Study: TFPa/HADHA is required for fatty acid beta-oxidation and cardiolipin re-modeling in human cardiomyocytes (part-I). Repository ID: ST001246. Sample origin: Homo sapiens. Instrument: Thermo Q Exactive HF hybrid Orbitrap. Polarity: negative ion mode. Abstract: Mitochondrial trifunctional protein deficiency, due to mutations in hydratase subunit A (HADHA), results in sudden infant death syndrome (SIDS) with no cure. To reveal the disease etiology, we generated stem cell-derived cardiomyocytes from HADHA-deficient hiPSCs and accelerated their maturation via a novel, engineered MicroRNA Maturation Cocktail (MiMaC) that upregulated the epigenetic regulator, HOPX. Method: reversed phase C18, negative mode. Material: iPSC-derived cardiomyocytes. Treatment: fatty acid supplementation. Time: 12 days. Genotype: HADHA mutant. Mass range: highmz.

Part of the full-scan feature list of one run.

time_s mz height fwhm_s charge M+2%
270 1394.058 2.9e4 3 1 -
270 1520.035 2.8e4 2 1 -
270 1475.028 2.6e4 5 - -
270 1811.313 2.4e4 3 - -
270 1456.989 2.3e4 3 1 -
271 1588.068 1.9e5 4 1 -
271 1670.050 1.5e5 4 1 -
271 1646.049 1.4e5 6 - -
271 1607.049 7.2e4 3 - -
271 1531.012 3.2e4 3 - -
271 1703.109 2.8e4 3 - -
271 1386.784 2.4e4 2 - -
271 1696.070 1.4e5 7 - -
271 1771.194 9.5e4 2 1 -
271 1620.110 9.2e4 4 - -
271 1225.780 6.1e4 3 - -
271 1209.783 3.8e4 3 1 36
271 1628.086 3.0e4 1 - -
271 1784.184 6.2e4 3 1 58
271 1745.078 4.8e4 5 - -
271 1856.180 3.2e4 3 1 80
271 1718.044 2.7e4 3 - -
271 1251.787 2.5e4 2 - -
272 1620.043 1.3e5 6 - -
272 1834.197 1.3e5 3 1 56
272 1860.212 1.1e5 3 1 79
272 1885.214 5.7e4 2 1 62
272 1683.104 5.4e4 4 - -
272 1909.217 5.3e4 2 1 83
272 1710.129 4.5e4 4 - -
272 1882.194 3.9e4 2 1 57
272 1669.036 3.7e4 3 - -
272 1570.018 3.1e4 4 - -
272 1761.139 2.7e4 2 1 -
272 1734.128 2.6e4 3 1 -
272 1758.130 2.4e4 3 1 -
272 1692.027 2.2e4 3 1 -
272 1284.803 2.2e4 4 - -
273 1810.198 9.7e4 3 1 75
273 1644.114 9.2e4 6 - -
273 1546.066 6.8e4 8 - -
273 1684.107 6.3e4 3 - -
273 1709.125 4.5e4 4 - -
273 1711.123 4.5e4 4 - -
273 1760.137 2.8e4 3 - -
273 1681.094 2.4e4 4 - -
273 1621.054 1.2e5 2 - -
273 1621.128 3.8e4 1 - -
273 1832.182 3.1e4 3 1 -
273 1458.999 2.5e4 5 1 -
273 1539.116 2.3e4 2 - -
273 1601.074 1.4e5 7 - -
273 1640.094 7.7e4 4 - -
273 1685.110 5.8e4 4 - -
273 1645.126 3.9e4 3 - -
273 1864.239 3.3e4 3 1 56
273 1630.111 3.0e4 2 - -
273 1283.800 2.8e4 8 - -
273 1654.122 2.8e4 3 - -
273 1619.110 1.9e5 7 - -
273 1606.109 5.7e4 3 1 -
273 1621.030 1.1e5 3 - -
273 1659.106 5.8e4 4 - -
273 1582.106 4.0e4 3 - -
273 1655.120 2.7e4 2 - -
273 1544.079 1.3e5 6 - -
273 1596.026 1.1e5 4 1 -
273 1564.058 8.9e4 4 1 -
273 1578.075 7.8e4 3 1 -
273 1603.086 3.9e4 4 1 -
273 1653.112 3.8e4 6 - -
273 1629.095 2.8e4 3 - -
274 1669.127 7.1e4 3 - -
274 1531.085 3.3e4 3 - -
274 1646.134 2.7e4 2 - -
274 1682.092 2.4e4 4 - -
274 1252.760 2.3e4 3 - -
274 1633.116 3.0e4 1 - -
274 1670.133 3.3e4 3 - -
274 1555.087 1.2e5 3 1 -
274 1596.121 2.7e4 2 - -
275 1545.078 8.4e4 3 - -
275 1492.032 4.5e4 1 1 45
275 1287.779 4.4e4 3 1 -
275 1581.104 4.0e4 3 - -
275 1516.057 1.6e5 8 1 69
275 1223.762 6.6e4 6 1 -
275 1278.815 5.8e4 2 1 -
275 1526.040 3.9e4 3 - -
275 1607.053 3.4e4 1 1 -
275 1227.758 9.3e4 3 1 31
275 1519.065 6.5e4 3 1 -
275 1503.059 4.6e4 1 - -
275 1558.105 3.9e4 3 1 -
275 1628.118 2.4e4 1 - -
275 1277.812 6.6e4 3 - -
275 1485.069 4.2e4 1 - -
276 1511.079 1.2e5 1 1 -
276 1544.151 1.2e5 2 - -
276 1529.133 9.8e4 1 1 37
